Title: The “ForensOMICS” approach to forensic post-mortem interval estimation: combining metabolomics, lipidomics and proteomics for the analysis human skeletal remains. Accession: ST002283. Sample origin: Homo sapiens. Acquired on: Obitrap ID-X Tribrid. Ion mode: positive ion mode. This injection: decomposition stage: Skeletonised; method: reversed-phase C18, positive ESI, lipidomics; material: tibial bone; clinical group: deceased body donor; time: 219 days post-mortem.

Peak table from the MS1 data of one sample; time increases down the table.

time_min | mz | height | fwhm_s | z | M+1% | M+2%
3.21 | 441.330 | 1.9e5 | 8 | - | - | -
3.21 | 651.789 | 1.9e5 | 11 | - | - | -
3.21 | 573.535 | 1.7e5 | 3 | - | - | -
3.22 | 986.579 | 5.9e5 | 7 | 1 | 38 | -
3.22 | 585.946 | 2.4e5 | 7 | - | - | -
3.25 | 663.505 | 7.8e5 | 6 | 1 | 30 | -
3.25 | 709.566 | 6.4e5 | 7 | - | - | -
3.25 | 585.442 | 5.2e5 | 6 | 1 | 35 | -
3.25 | 539.049 | 5.1e5 | 8 | - | - | -
3.25 | 422.348 | 3.4e5 | 2 | - | - | -
3.25 | 902.626 | 2.6e5 | 4 | - | - | -
3.25 | 562.914 | 2.4e5 | 5 | - | - | -
3.25 | 511.462 | 2.3e5 | 5 | - | - | -
3.25 | 478.389 | 1.9e5 | 7 | - | - | -
3.25 | 666.466 | 1.8e5 | 25 | - | - | -
3.25 | 525.043 | 1.7e5 | 7 | - | - | -
3.27 | 1003.082 | 2.5e5 | 6 | 2 | 136 | -
3.28 | 612.504 | 7.5e5 | 5 | 1 | 39 | 11
3.28 | 432.347 | 7.2e5 | 5 | 1 | 36 | -
3.28 | 989.610 | 6.5e5 | 7 | 1 | 57 | 18
3.28 | 1034.667 | 5.8e5 | 4 | 1 | 71 | 17
3.28 | 577.530 | 5.6e5 | 10 | 1 | 35 | -
3.28 | 1011.592 | 4.5e5 | 6 | 1 | 61 | 28
3.28 | 680.532 | 3.8e5 | 7 | - | - | -
3.28 | 705.011 | 3.7e5 | 14 | - | - | -
3.28 | 887.608 | 2.8e5 | 7 | - | - | -
3.28 | 391.342 | 2.1e5 | 7 | - | - | -
3.28 | 490.389 | 2.1e5 | 3 | - | - | -
3.28 | 510.415 | 2.0e5 | 5 | - | - | -
3.28 | 417.421 | 2.0e5 | 5 | - | - | -
3.28 | 838.566 | 1.8e5 | 7 | - | - | -
3.29 | 502.344 | 3.9e5 | 3 | - | - | -
3.30 | 673.489 | 5.7e5 | 5 | 1 | 33 | -
3.30 | 880.112 | 5.0e5 | 14 | - | - | -
3.30 | 563.431 | 2.6e5 | 3 | 2 | 95 | -
3.30 | 945.650 | 2.3e5 | 6 | - | - | -
3.30 | 476.425 | 1.8e5 | 5 | - | - | -
3.30 | 1085.751 | 1.8e5 | 5 | - | - | -
3.31 | 821.568 | 5.0e5 | 7 | - | - | -
3.31 | 612.427 | 3.0e5 | 2 | - | - | -
